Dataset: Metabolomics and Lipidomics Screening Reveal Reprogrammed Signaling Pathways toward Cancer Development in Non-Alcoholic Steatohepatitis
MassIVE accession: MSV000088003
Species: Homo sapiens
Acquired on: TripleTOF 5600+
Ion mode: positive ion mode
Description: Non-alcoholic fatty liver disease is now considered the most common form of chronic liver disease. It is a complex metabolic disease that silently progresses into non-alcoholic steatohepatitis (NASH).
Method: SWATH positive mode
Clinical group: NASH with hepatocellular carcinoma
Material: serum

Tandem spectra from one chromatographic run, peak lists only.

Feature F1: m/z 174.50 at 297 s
[
55.0532 (489)
56.0489 (226)
65.0376 (342)
67.0529 (366)
69.0689 (470)
70.0636 (411)
77.0376 (675)
79.0531 (444)
81.0679 (380)
83.0503 (304)
84.0441 (257)
84.0799 (599)
84.9578 (349)
91.0530 (999)
93.0655 (362)
95.0842 (392)
103.0474 (242)
105.0685 (258)
115.0512 (418)
118.0841 (409)
121.0271 (270)
125.1035 (309)
128.0612 (256)
129.0683 (285)
135.0430 (270)
136.0735 (279)
142.0765 (232)
143.0811 (232)
149.0249 (860)
160.1027 (294)
162.1102 (641)
163.0374 (458)
163.1170 (256)
165.0544 (275)
168.0774 (242)
171.1116 (839)
]

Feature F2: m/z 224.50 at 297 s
[
57.0697 (137)
69.0700 (87)
70.0639 (251)
71.0495 (87)
91.0538 (98)
93.0673 (164)
111.1150 (136)
119.0863 (128)
121.0265 (111)
128.0640 (135)
129.0698 (181)
130.0775 (91)
133.1000 (88)
135.1149 (115)
142.0865 (245)
143.0878 (114)
145.1012 (122)
149.0226 (467)
149.1294 (92)
153.1276 (101)
159.0617 (192)
165.0557 (163)
177.1274 (113)
189.1269 (98)
203.0510 (225)
205.1582 (999)
206.1639 (184)
207.0334 (122)
207.1698 (89)
213.1234 (104)
214.0867 (127)
217.1072 (94)
217.1894 (138)
219.1731 (185)
220.1815 (338)
222.1161 (90)
]

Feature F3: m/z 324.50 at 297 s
[
59.0598 (278)
69.0695 (308)
98.9841 (268)
111.1172 (477)
112.8959 (641)
130.0468 (316)
149.0239 (419)
159.1284 (268)
174.9935 (355)
176.0699 (234)
192.0462 (256)
197.9295 (572)
199.1695 (575)
205.0845 (239)
219.0232 (261)
219.0857 (272)
221.1543 (301)
225.0497 (442)
273.1947 (290)
280.0995 (246)
281.0500 (358)
281.1730 (340)
285.1982 (249)
290.1017 (313)
293.2640 (536)
295.1112 (253)
299.2773 (255)
301.1440 (999)
302.1426 (336)
303.2218 (352)
305.1917 (289)
307.2571 (244)
313.2251 (260)
316.1331 (263)
321.9034 (300)
322.2697 (250)
]

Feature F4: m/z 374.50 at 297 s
[
73.0464 (203)
112.8955 (38)
129.0555 (65)
147.0649 (38)
148.0634 (47)
149.0227 (290)
192.9758 (34)
199.9228 (83)
203.0542 (52)
207.0319 (49)
223.0726 (32)
225.0603 (31)
242.0119 (32)
250.9673 (166)
252.9462 (34)
265.0142 (70)
266.9995 (754)
267.9984 (199)
268.9942 (136)
269.9985 (44)
281.0487 (204)
282.0529 (41)
285.0052 (127)
339.2245 (45)
341.0957 (63)
351.9321 (77)
355.0683 (999)
356.0673 (356)
357.0670 (280)
358.0681 (86)
365.1262 (31)
365.1586 (31)
370.3774 (40)
371.1002 (564)
372.1002 (200)
]

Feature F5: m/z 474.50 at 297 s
[
73.0459 (137)
112.8962 (60)
147.0645 (260)
149.0441 (95)
207.0315 (169)
208.0331 (72)
221.0827 (273)
222.0838 (77)
223.0707 (95)
280.0540 (51)
281.0468 (171)
282.0559 (75)
295.1043 (228)
296.1016 (106)
324.9801 (71)
341.0173 (999)
342.0180 (336)
343.0137 (220)
355.0685 (55)
359.0186 (55)
369.1187 (323)
370.1272 (100)
371.1104 (116)
429.0890 (518)
430.0943 (357)
431.0923 (219)
432.0894 (47)
433.0779 (57)
445.1223 (798)
446.1215 (404)
447.1201 (313)
449.1256 (58)
459.1709 (247)
460.1803 (59)
462.1527 (259)
463.1526 (70)
]

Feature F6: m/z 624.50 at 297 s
[
147.0630 (41)
221.0844 (167)
223.0788 (32)
266.9952 (118)
268.9907 (55)
281.0510 (116)
282.0512 (39)
295.1105 (60)
297.0975 (31)
339.0446 (31)
355.0682 (569)
356.0681 (157)
357.0662 (119)
369.1203 (32)
371.1024 (74)
400.9794 (49)
402.9843 (46)
415.0322 (44)
490.6008 (54)
610.1804 (999)
611.1789 (660)
612.1754 (510)
613.1866 (183)
614.1884 (42)
615.1680 (53)
]

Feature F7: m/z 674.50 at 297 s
[
73.0471 (64)
112.8930 (281)
114.8890 (209)
192.9728 (77)
207.0356 (160)
221.0820 (346)
223.0879 (83)
225.0539 (83)
256.8151 (118)
286.7822 (125)
295.1035 (127)
302.7345 (64)
302.7689 (64)
306.7480 (226)
324.9728 (133)
341.0187 (928)
342.0134 (136)
343.0170 (68)
355.0697 (999)
356.0715 (280)
357.0808 (104)
369.1228 (214)
429.0886 (848)
430.0940 (383)
431.0823 (367)
486.6924 (122)
490.6665 (204)
496.5872 (123)
538.5807 (214)
556.5425 (130)
576.6996 (89)
578.7363 (89)
644.6455 (140)
654.1499 (94)
670.2744 (143)
672.1513 (191)
]

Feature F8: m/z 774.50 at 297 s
[
112.8931 (248)
114.8902 (229)
116.8867 (56)
147.0674 (31)
219.0251 (115)
221.0802 (57)
223.0605 (38)
244.7946 (60)
281.0454 (336)
295.1045 (66)
355.0582 (48)
369.1174 (99)
415.0475 (198)
429.0660 (107)
483.7744 (85)
503.1090 (72)
504.0983 (116)
505.1125 (87)
528.5920 (118)
536.5964 (60)
634.5082 (211)
640.5215 (163)
660.5188 (33)
710.4446 (69)
734.5865 (139)
752.5535 (320)
758.2097 (999)
759.2168 (875)
760.2235 (643)
761.2170 (303)
764.7217 (71)
765.1787 (36)
772.2854 (143)
]

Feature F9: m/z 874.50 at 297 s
[
112.8921 (590)
114.8900 (316)
192.9692 (308)
442.7348 (206)
465.3351 (158)
498.5876 (218)
518.5971 (167)
551.5085 (490)
572.4990 (354)
577.5231 (325)
591.5397 (238)
610.6934 (242)
622.5393 (244)
644.4483 (248)
682.5102 (191)
720.4661 (197)
744.4030 (704)
750.4215 (201)
762.3998 (202)
804.3136 (277)
805.5115 (208)
824.3585 (140)
832.3698 (211)
836.2899 (141)
852.7715 (999)
853.8258 (214)
858.3232 (286)
858.7122 (143)
859.5046 (287)
862.3109 (866)
864.7814 (359)
865.7577 (216)
866.3187 (144)
866.8069 (288)
868.3424 (288)
870.4971 (144)
]

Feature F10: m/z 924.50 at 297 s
[
112.8949 (322)
114.8909 (84)
207.0281 (84)
244.8013 (61)
281.0522 (65)
356.0755 (146)
429.0908 (323)
578.8280 (47)
680.5177 (202)
680.5988 (101)
693.6478 (51)
770.4185 (107)
772.4031 (107)
778.6839 (54)
786.4112 (54)
794.6105 (218)
812.4346 (496)
812.5410 (165)
816.3456 (55)
844.3588 (56)
847.2954 (225)
870.3887 (228)
874.4831 (172)
876.3109 (172)
890.5234 (58)
906.2657 (938)
907.2617 (999)
908.2690 (175)
908.3139 (176)
909.2311 (58)
910.2875 (322)
912.4532 (468)
914.3500 (88)
922.0277 (384)
922.3384 (117)
]

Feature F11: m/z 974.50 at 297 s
[
112.8962 (639)
114.8963 (273)
116.8922 (199)
242.0141 (71)
280.0894 (77)
718.6629 (369)
728.3951 (124)
742.4387 (250)
796.4468 (129)
810.3928 (130)
812.3599 (653)
826.5414 (527)
830.3826 (132)
844.3259 (133)
860.3394 (403)
862.3246 (538)
879.5245 (408)
884.4693 (545)
885.4398 (409)
921.4894 (278)
934.8139 (140)
940.4919 (562)
950.3619 (141)
954.3714 (425)
956.4882 (999)
957.2880 (425)
965.2612 (570)
]

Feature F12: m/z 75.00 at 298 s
[
51.0222 (43)
52.0294 (52)
53.0003 (139)
53.0378 (34)
54.0057 (32)
55.0535 (85)
58.8791 (38)
59.0488 (999)
60.0431 (234)
60.0791 (32)
61.0325 (286)
65.0387 (79)
67.0504 (31)
68.0485 (38)
69.0437 (236)
70.0655 (31)
73.0639 (59)
]

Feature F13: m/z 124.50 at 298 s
[
55.0171 (141)
55.0539 (320)
56.0480 (87)
58.0644 (374)
59.0481 (694)
59.0697 (183)
61.0320 (141)
65.0377 (381)
66.0407 (91)
67.0531 (146)
69.0691 (129)
70.0634 (298)
72.0804 (147)
73.0634 (263)
77.0375 (277)
78.0399 (78)
79.0525 (161)
81.0687 (106)
83.0482 (108)
84.0443 (212)
86.0624 (141)
86.0946 (383)
91.0526 (258)
93.0676 (130)
107.0769 (167)
109.0082 (105)
109.0672 (126)
111.0784 (106)
114.0663 (140)
114.0921 (79)
115.0649 (194)
116.0698 (167)
117.0666 (80)
118.0854 (999)
121.0260 (200)
122.0910 (89)
]

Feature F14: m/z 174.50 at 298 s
[
55.0531 (414)
57.0328 (220)
59.0483 (369)
67.0540 (340)
69.0691 (363)
70.0656 (303)
73.0649 (220)
77.0371 (454)
79.0527 (203)
81.0699 (256)
83.0859 (213)
84.0803 (451)
84.9599 (246)
91.0540 (674)
93.0647 (373)
95.0864 (203)
105.0706 (197)
107.0859 (398)
115.0541 (356)
117.0694 (225)
118.0849 (237)
119.0848 (277)
129.0685 (218)
135.0428 (229)
136.0758 (249)
145.0621 (243)
149.0223 (790)
152.0728 (198)
153.1258 (212)
156.0837 (266)
160.1010 (361)
162.1111 (999)
163.0388 (638)
163.1226 (277)
166.0702 (255)
171.1109 (751)
]

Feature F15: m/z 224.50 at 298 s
[
70.0657 (195)
91.0530 (98)
93.0694 (96)
105.0682 (93)
111.1169 (107)
119.0845 (117)
121.0300 (219)
121.1011 (122)
128.0618 (161)
129.0694 (270)
130.0754 (106)
133.1006 (116)
135.1178 (112)
139.0382 (101)
142.0858 (292)
145.1023 (236)
149.0245 (601)
150.0262 (95)
159.0687 (154)
161.0967 (134)
165.0585 (175)
177.1299 (179)
191.0009 (106)
203.0540 (208)
203.1425 (142)
205.1595 (999)
206.1630 (140)
207.0335 (126)
207.1744 (149)
209.1550 (131)
213.1238 (126)
214.0917 (136)
217.1048 (120)
217.1918 (126)
219.1743 (222)
220.1843 (400)
]

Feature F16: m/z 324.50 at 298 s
[
59.0575 (445)
69.0686 (267)
93.0689 (225)
98.9813 (310)
111.1167 (349)
112.8949 (279)
114.8931 (230)
121.0962 (245)
122.9285 (237)
149.0199 (309)
153.0683 (349)
165.0513 (273)
183.0621 (261)
192.0412 (241)
196.8668 (259)
197.9269 (999)
199.1600 (467)
207.0224 (238)
207.0625 (252)
208.0183 (224)
219.0267 (245)
221.1159 (361)
223.0598 (305)
224.0639 (318)
225.0497 (234)
249.0732 (244)
249.1497 (292)
291.1658 (231)
293.8687 (216)
297.2451 (266)
301.1398 (471)
303.2360 (303)
311.1510 (239)
317.1158 (313)
319.1029 (242)
321.9174 (208)
]

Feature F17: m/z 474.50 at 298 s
[
73.0465 (77)
112.8951 (86)
147.0666 (312)
148.0658 (64)
149.0428 (61)
207.0324 (170)
209.0358 (90)
221.0838 (293)
222.0851 (91)
223.0816 (81)
225.0478 (81)
281.0496 (195)
282.0524 (64)
295.1062 (202)
297.1148 (68)
324.9942 (87)
325.9926 (85)
341.0194 (973)
342.0218 (385)
343.0157 (238)
344.0233 (97)
369.1215 (297)
370.1281 (66)
371.1249 (126)
429.0916 (716)
430.0951 (264)
431.0949 (207)
432.0847 (71)
445.1242 (999)
446.1244 (421)
447.1216 (282)
448.1148 (78)
459.1678 (149)
462.1464 (183)
463.1663 (98)
464.1343 (79)
]

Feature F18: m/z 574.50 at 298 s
[
112.8920 (416)
114.8896 (300)
207.0271 (240)
219.0292 (205)
221.0818 (748)
222.0795 (477)
223.0816 (207)
281.0528 (235)
282.0588 (186)
288.7634 (141)
296.0995 (409)
320.7144 (174)
354.7709 (209)
355.0715 (157)
369.1182 (240)
370.1083 (294)
371.1013 (535)
486.2999 (183)
518.5939 (315)
521.1506 (253)
533.1931 (256)
535.1481 (192)
535.2037 (320)
537.4113 (193)
551.2062 (359)
552.2095 (426)
553.4333 (132)
554.4279 (261)
554.4703 (196)
560.1747 (131)
564.5720 (395)
565.2534 (132)
570.4583 (999)
571.4538 (397)
572.4547 (133)
572.5357 (133)
]

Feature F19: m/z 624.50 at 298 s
[
73.0460 (38)
112.8952 (44)
114.8911 (83)
147.0653 (40)
207.0289 (52)
208.0231 (35)
221.0822 (245)
238.8393 (32)
266.9953 (141)
281.0485 (168)
283.0457 (64)
285.0083 (35)
295.1014 (89)
341.0181 (51)
355.0679 (725)
356.0670 (183)
357.0637 (156)
369.1179 (46)
371.1054 (43)
372.1047 (40)
400.9850 (73)
402.9780 (62)
415.0344 (49)
417.0250 (42)
495.1815 (38)
578.1317 (41)
579.1032 (41)
609.1727 (64)
610.1792 (999)
611.1833 (637)
612.1805 (367)
613.1788 (235)
614.1868 (94)
615.1595 (111)
]

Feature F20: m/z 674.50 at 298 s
[
112.8953 (383)
114.8887 (236)
147.0674 (193)
149.0539 (194)
192.9562 (110)
198.0943 (224)
207.0341 (114)
219.0243 (353)
221.0841 (266)
223.0605 (119)
266.9941 (130)
272.7919 (66)
281.0522 (133)
282.9233 (200)
283.9980 (201)
288.7754 (135)
290.7731 (203)
295.1084 (171)
341.0164 (555)
342.0291 (367)
355.0650 (675)
371.1116 (153)
400.9845 (479)
406.6889 (160)
422.6517 (245)
429.0869 (999)
430.0817 (331)
431.0967 (704)
494.5877 (265)
538.5807 (184)
654.6448 (102)
658.4681 (306)
663.2546 (205)
665.6281 (205)
667.2723 (308)
671.1705 (514)
]

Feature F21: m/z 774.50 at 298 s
[
112.8939 (115)
114.8923 (89)
176.9968 (39)
219.0212 (123)
221.0781 (58)
254.8183 (31)
272.7989 (64)
281.0477 (263)
282.0529 (98)
283.0482 (49)
288.7684 (50)
355.0662 (55)
371.1225 (94)
415.0331 (59)
429.0844 (91)
448.6559 (82)
503.1114 (319)
504.1184 (66)
512.7988 (66)
534.1555 (67)
550.5301 (46)
592.5018 (118)
696.6376 (51)
758.2197 (999)
759.2147 (512)
760.2149 (500)
761.1973 (216)
761.2577 (81)
762.2360 (81)
763.2290 (176)
764.2180 (81)
770.4341 (108)
772.2933 (54)
772.8035 (54)
]

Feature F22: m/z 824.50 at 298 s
[
112.8934 (550)
114.8897 (999)
219.0292 (383)
221.0739 (559)
302.7468 (179)
342.1466 (190)
404.6978 (275)
522.6024 (313)
554.5734 (161)
556.5344 (488)
580.6199 (330)
582.5715 (248)
594.5317 (167)
598.5200 (380)
598.5639 (251)
610.4922 (936)
622.5322 (171)
654.5040 (350)
656.5070 (438)
670.4536 (354)
672.4736 (177)
680.5472 (446)
696.4587 (451)
714.4478 (277)
716.4688 (275)
726.4376 (279)
728.4713 (554)
732.5822 (185)
734.4258 (927)
756.3600 (282)
790.3527 (289)
792.4146 (481)
802.5403 (291)
805.4755 (194)
805.5516 (291)
820.3896 (196)
]

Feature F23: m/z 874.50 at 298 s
[
112.8938 (598)
114.8946 (501)
429.0778 (257)
490.6665 (343)
494.5946 (590)
496.5905 (867)
536.5571 (502)
556.5306 (511)
630.4714 (389)
660.5345 (361)
672.4573 (241)
674.4746 (322)
718.4147 (332)
720.6215 (332)
728.4180 (251)
744.3743 (383)
760.4397 (341)
778.4120 (346)
802.3442 (526)
804.3896 (263)
804.5459 (351)
816.4373 (531)
818.3482 (266)
824.5856 (356)
830.3408 (359)
838.2800 (269)
848.3069 (451)
852.3038 (362)
854.3807 (362)
858.3398 (635)
860.3269 (999)
860.4388 (272)
861.4913 (545)
862.3016 (548)
864.2973 (595)
868.3192 (274)
]

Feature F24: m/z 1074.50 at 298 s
[
112.8950 (473)
114.8894 (36)
816.3537 (97)
828.3654 (293)
848.3563 (395)
864.2915 (199)
880.3079 (201)
894.2866 (101)
1070.2316 (333)
1072.2053 (999)
]

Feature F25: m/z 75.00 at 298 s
[
53.0014 (124)
53.0369 (82)
55.0537 (86)
56.0489 (49)
57.0574 (45)
58.0621 (41)
58.9965 (62)
59.0486 (999)
60.0435 (318)
61.0330 (194)
65.0374 (72)
67.0528 (60)
69.0441 (221)
70.0637 (41)
72.0780 (31)
73.0642 (31)
]

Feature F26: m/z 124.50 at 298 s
[
51.0235 (103)
53.0387 (100)
55.0532 (266)
56.0520 (75)
58.0639 (680)
59.0486 (563)
59.0717 (183)
61.0309 (128)
65.0381 (378)
67.0521 (159)
69.0697 (135)
70.0643 (228)
72.0798 (131)
73.0636 (358)
77.0382 (340)
78.0373 (75)
79.0521 (180)
80.0507 (78)
81.0694 (276)
83.0505 (140)
84.0427 (152)
86.0597 (82)
86.0955 (306)
91.0524 (321)
93.0591 (172)
104.0543 (89)
105.0698 (86)
106.0587 (86)
107.0748 (104)
114.0671 (111)
114.0893 (132)
115.0756 (108)
118.0858 (999)
119.0856 (140)
121.0314 (251)
122.0961 (111)
]

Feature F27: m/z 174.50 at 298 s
[
55.0548 (285)
59.0489 (262)
69.0706 (196)
70.0661 (178)
73.0648 (301)
77.0388 (224)
79.0554 (229)
81.0710 (216)
84.0809 (411)
91.0549 (391)
93.0692 (283)
95.0860 (199)
105.0335 (206)
107.0863 (197)
115.0520 (224)
118.0877 (299)
119.0504 (227)
123.1194 (175)
125.1054 (237)
128.0642 (187)
130.0892 (197)
135.1059 (247)
136.0768 (321)
141.0727 (182)
149.0233 (750)
156.0806 (192)
157.0928 (299)
160.1043 (294)
161.0994 (260)
162.1131 (999)
163.0396 (433)
163.1166 (317)
166.0738 (192)
169.0391 (204)
170.0964 (195)
171.1134 (803)
]

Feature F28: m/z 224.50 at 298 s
[
57.0686 (207)
69.0691 (234)
70.0647 (380)
71.0503 (136)
77.0375 (222)
79.0527 (163)
81.0687 (193)
91.0519 (232)
93.0690 (380)
95.0860 (172)
105.0676 (222)
109.0995 (160)
111.1170 (297)
119.0837 (152)
121.0265 (316)
128.0610 (212)
129.0685 (278)
133.1019 (152)
135.1184 (159)
142.0835 (412)
143.0867 (203)
145.0997 (277)
149.0236 (823)
153.1290 (150)
159.0659 (172)
173.0826 (160)
177.1246 (188)
203.0530 (270)
203.1435 (163)
205.1574 (999)
206.1611 (167)
207.0332 (189)
207.1761 (138)
217.1901 (175)
219.1767 (336)
220.1801 (353)
]

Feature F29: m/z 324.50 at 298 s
[
59.0582 (370)
69.0678 (344)
95.0863 (322)
96.9199 (298)
98.9816 (508)
111.1148 (580)
112.8929 (600)
114.8930 (280)
117.0687 (415)
119.0833 (330)
139.0704 (420)
143.1035 (261)
149.0194 (320)
174.9921 (292)
185.1318 (281)
197.0862 (728)
197.9285 (951)
199.1690 (659)
203.0509 (587)
207.0303 (335)
211.1348 (357)
215.0230 (322)
219.1132 (306)
223.0596 (695)
225.0903 (287)
249.1007 (474)
250.9846 (456)
251.0477 (562)
287.2203 (257)
301.1485 (999)
305.0919 (577)
307.2537 (553)
311.3004 (531)
316.1406 (365)
320.0937 (440)
321.2215 (342)
]

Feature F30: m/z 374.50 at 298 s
[
73.0473 (218)
112.8948 (44)
114.8929 (41)
147.0652 (73)
149.0246 (272)
167.0341 (38)
199.9258 (66)
201.9207 (34)
203.0534 (61)
207.0342 (53)
221.0894 (46)
248.9939 (34)
249.1861 (42)
250.9701 (171)
252.9713 (34)
265.0197 (56)
266.0249 (51)
267.0016 (948)
268.0005 (317)
268.9982 (174)
281.0506 (216)
282.0501 (62)
285.0154 (64)
295.1083 (59)
341.0978 (43)
351.9348 (39)
352.2316 (42)
353.9293 (36)
354.9352 (42)
355.0721 (999)
355.1791 (37)
356.0730 (535)
357.0659 (308)
358.0693 (65)
371.1014 (539)
372.1034 (255)
]

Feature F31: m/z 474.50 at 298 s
[
73.0469 (61)
112.8937 (55)
147.0642 (264)
148.0684 (55)
149.0561 (58)
207.0324 (183)
208.0325 (70)
209.0310 (73)
221.0835 (416)
222.0840 (74)
223.0811 (73)
281.0510 (200)
295.1011 (214)
296.1051 (58)
297.1027 (68)
324.9884 (115)
341.0185 (999)
342.0180 (294)
343.0145 (170)
359.0252 (114)
369.1211 (291)
370.1185 (196)
371.1204 (83)
429.0875 (705)
430.0869 (294)
431.0845 (243)
432.0864 (79)
445.1206 (842)
446.1228 (493)
447.1159 (347)
448.1232 (80)
449.1118 (81)
459.1705 (175)
460.1699 (81)
461.1594 (73)
462.1486 (158)
]

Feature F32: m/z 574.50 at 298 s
[
112.8929 (291)
114.8918 (495)
221.0855 (999)
222.0869 (779)
223.0683 (500)
254.8278 (502)
281.0568 (526)
288.7621 (533)
295.1067 (429)
296.0800 (286)
296.1102 (286)
302.7459 (438)
304.7384 (290)
306.7469 (587)
320.7206 (598)
338.9286 (306)
355.0724 (829)
369.1273 (320)
370.1230 (685)
371.1061 (405)
398.6754 (332)
406.6994 (336)
446.1296 (351)
476.0748 (363)
535.1818 (481)
536.2048 (482)
539.4669 (387)
551.5355 (293)
552.2055 (639)
557.1012 (297)
557.2949 (295)
559.0933 (394)
562.5916 (493)
563.0941 (494)
565.0696 (297)
565.3396 (898)
]

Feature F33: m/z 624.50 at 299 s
[
112.8964 (45)
221.0852 (128)
222.0791 (38)
267.0004 (74)
281.0547 (140)
282.0496 (71)
295.1036 (58)
297.1147 (34)
355.0707 (556)
356.0722 (156)
357.0700 (101)
371.0943 (35)
372.1098 (38)
400.9839 (48)
415.0341 (60)
578.1123 (34)
608.2401 (53)
610.1862 (999)
611.1850 (510)
612.1749 (465)
613.1870 (192)
614.1819 (66)
615.1382 (35)
]

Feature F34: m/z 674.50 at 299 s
[
112.8973 (299)
114.8924 (215)
147.0660 (73)
149.0410 (73)
192.0454 (83)
203.0345 (142)
207.0296 (259)
208.0375 (87)
219.0296 (206)
221.0846 (447)
222.0873 (209)
270.9969 (131)
281.0611 (100)
282.0479 (67)
283.0402 (67)
295.1015 (102)
304.7384 (69)
322.7115 (143)
341.0215 (482)
342.0276 (148)
343.0228 (297)
355.0702 (397)
356.0707 (188)
383.2704 (117)
400.9892 (60)
429.0911 (999)
430.0950 (853)
431.0797 (228)
431.1131 (312)
448.6746 (84)
564.5562 (189)
606.6668 (98)
616.7119 (198)
634.6887 (401)
651.1602 (51)
663.4668 (102)
]

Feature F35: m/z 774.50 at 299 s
[
112.8956 (275)
114.8945 (97)
219.0150 (61)
221.0814 (186)
235.0417 (85)
281.0440 (362)
286.7635 (47)
355.0769 (131)
356.0654 (52)
415.0286 (169)
429.1077 (57)
431.0847 (86)
476.9534 (91)
504.1222 (62)
505.0929 (62)
523.4915 (95)
524.6068 (63)
566.5692 (50)
578.5538 (167)
642.5114 (105)
666.5113 (72)
680.5153 (36)
726.4066 (149)
730.4141 (187)
740.5287 (38)
753.6683 (38)
758.2227 (999)
759.2226 (384)
760.2135 (733)
761.1924 (404)
761.2591 (153)
762.2062 (115)
763.1891 (115)
765.2504 (38)
768.7117 (192)
772.2632 (154)
]

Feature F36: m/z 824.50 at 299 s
[
96.9250 (89)
98.9206 (90)
112.8943 (982)
114.8900 (390)
355.0680 (999)
503.1189 (270)
522.5953 (206)
538.5610 (633)
580.5597 (290)
592.5338 (220)
596.5489 (220)
598.5408 (147)
600.5376 (663)
628.4813 (151)
650.5693 (230)
656.5010 (539)
658.4781 (386)
670.4547 (311)
672.5040 (390)
696.5643 (317)
700.4536 (318)
710.6078 (240)
712.4559 (403)
714.4189 (321)
730.4423 (123)
750.4461 (247)
756.4584 (165)
771.5727 (334)
774.3980 (378)
786.3532 (169)
790.3859 (676)
792.3604 (423)
804.6675 (341)
811.6853 (343)
819.2307 (258)
822.4108 (517)
]

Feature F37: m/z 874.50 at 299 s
[
112.8955 (691)
114.8943 (443)
219.0191 (347)
551.4962 (555)
554.5478 (368)
556.5464 (276)
578.5131 (188)
579.5189 (470)
588.5768 (379)
609.5712 (482)
610.5200 (386)
698.4889 (206)
726.4331 (316)
746.4010 (213)
762.3739 (431)
784.3981 (437)
800.3309 (442)
800.4067 (331)
802.3754 (995)
806.3429 (222)
808.3894 (999)
810.4265 (333)
828.5986 (562)
838.3591 (452)
851.6929 (456)
851.7589 (456)
852.4638 (342)
853.7631 (862)
854.5267 (342)
860.5687 (229)
862.3221 (344)
862.3985 (459)
865.7800 (460)
866.2538 (230)
868.3273 (460)
868.6829 (460)
]

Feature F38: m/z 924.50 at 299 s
[
112.8934 (648)
114.8995 (216)
320.7104 (103)
418.6582 (235)
429.0942 (659)
431.0817 (119)
436.6767 (240)
696.4637 (455)
774.4193 (240)
812.3911 (124)
826.4008 (248)
828.3831 (248)
844.3315 (167)
856.4226 (336)
862.4133 (675)
878.2850 (341)
879.9995 (170)
900.8123 (259)
903.4209 (653)
904.4229 (432)
906.2458 (260)
906.3096 (262)
906.4797 (433)
907.2421 (916)
908.2286 (999)
908.4324 (260)
909.8077 (173)
910.3488 (260)
912.4464 (521)
916.0076 (261)
916.2213 (87)
916.4393 (348)
918.5929 (348)
919.6100 (261)
922.0098 (785)
922.3057 (349)
]

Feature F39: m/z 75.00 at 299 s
[
51.0210 (34)
53.0006 (157)
53.0373 (49)
55.0534 (75)
58.0282 (36)
59.0480 (999)
60.0435 (304)
61.0296 (114)
61.0394 (119)
65.0367 (104)
69.0435 (159)
]

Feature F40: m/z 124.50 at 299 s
[
51.0238 (85)
55.0167 (93)
55.0551 (236)
58.0657 (568)
59.0497 (519)
59.0727 (173)
60.0454 (123)
61.0308 (76)
65.0395 (214)
67.0529 (78)
69.0705 (127)
70.0647 (158)
71.0502 (77)
72.0816 (106)
73.0649 (218)
77.0392 (228)
78.0407 (122)
79.0552 (220)
80.0555 (83)
81.0690 (169)
83.0523 (160)
84.0438 (189)
86.0963 (247)
91.0541 (225)
92.0565 (89)
93.0331 (80)
93.0593 (77)
96.0649 (75)
109.0700 (96)
114.0698 (92)
116.0719 (132)
118.0870 (999)
119.0900 (117)
121.0300 (137)
121.0666 (153)
122.0951 (101)
]
